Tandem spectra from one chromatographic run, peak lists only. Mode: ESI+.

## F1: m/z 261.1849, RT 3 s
116.0539 (0.024)
149.0233 (0.131)
163.1138 (0.021)
205.1251 (0.089)
261.1845 (1.000)

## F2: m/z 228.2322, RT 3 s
79.0263 (0.022)
95.0865 (0.026)
98.0615 (0.024)
113.9646 (0.037)
115.9644 (0.487)
130.1351 (0.026)
133.9746 (0.268)
187.9487 (0.022)
194.0834 (0.030)
228.2321 (1.000)

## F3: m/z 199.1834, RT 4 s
81.0711 (0.224)
83.0869 (0.322)
93.0711 (0.085)
100.0761 (0.656)
111.1183 (0.267)
114.0562 (0.205)
144.9845 (0.083)
163.1499 (0.105)
181.0877 (0.100)
199.1814 (1.000)

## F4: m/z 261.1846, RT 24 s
116.0543 (0.053)
117.0713 (0.016)
136.9868 (0.019)
149.0233 (0.147)
151.8898 (0.016)
163.1135 (0.023)
204.1242 (0.021)
205.1225 (0.107)
261.1847 (1.000)

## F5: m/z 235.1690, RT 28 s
91.0559 (0.324)
105.0717 (0.325)
132.0533 (0.292)
179.1083 (1.000)
180.1126 (0.360)
219.1394 (0.379)

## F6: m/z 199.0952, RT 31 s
86.0970 (0.128)
95.0496 (0.149)
100.0761 (0.153)
113.9639 (0.177)
128.9509 (0.177)
146.9615 (0.151)
181.0998 (0.177)
181.1335 (0.173)
191.0228 (0.126)
199.0968 (1.000)

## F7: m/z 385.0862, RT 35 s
120.0810 (1.000)
121.0858 (0.083)
140.0683 (0.122)
166.0862 (0.757)
167.0897 (0.083)
176.0155 (0.214)
222.0245 (0.086)
238.0197 (0.157)
339.0798 (0.083)
385.0851 (0.183)

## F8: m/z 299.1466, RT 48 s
87.0452 (0.023)
89.0610 (0.041)
109.0659 (0.024)
116.0721 (0.056)
120.0822 (0.054)
166.0886 (0.058)
239.0921 (0.024)
241.1083 (0.068)
284.1432 (0.044)
299.1459 (1.000)

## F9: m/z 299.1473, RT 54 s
89.0612 (0.060)
90.0562 (0.024)
116.0721 (0.025)
183.1156 (0.051)
203.0248 (0.024)
239.1288 (0.045)
241.1082 (0.043)
281.1405 (0.039)
283.1758 (0.023)
299.1459 (1.000)

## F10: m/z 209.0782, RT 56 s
105.0339 (0.082)
118.0467 (0.085)
135.0804 (0.092)
149.0598 (0.249)
167.0703 (0.428)
187.0302 (0.132)
192.1048 (0.088)
203.9382 (0.101)
205.0409 (0.141)
209.0783 (1.000)

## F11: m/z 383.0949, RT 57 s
110.0729 (0.063)
120.0823 (0.064)
136.0772 (0.028)
140.0681 (0.528)
183.1020 (0.070)
184.0752 (0.029)
185.0418 (0.133)
221.0430 (0.099)
338.1732 (0.030)
383.0946 (1.000)

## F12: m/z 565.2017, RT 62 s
146.0600 (0.185)
188.0706 (1.000)
189.0740 (0.129)
205.0972 (0.367)
206.1004 (0.041)

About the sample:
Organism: Homo sapiens
Mass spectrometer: Q Exactive
Preparation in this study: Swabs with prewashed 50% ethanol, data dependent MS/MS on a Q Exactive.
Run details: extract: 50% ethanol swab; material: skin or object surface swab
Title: MS Group 4 Person 4.1 through 4.4
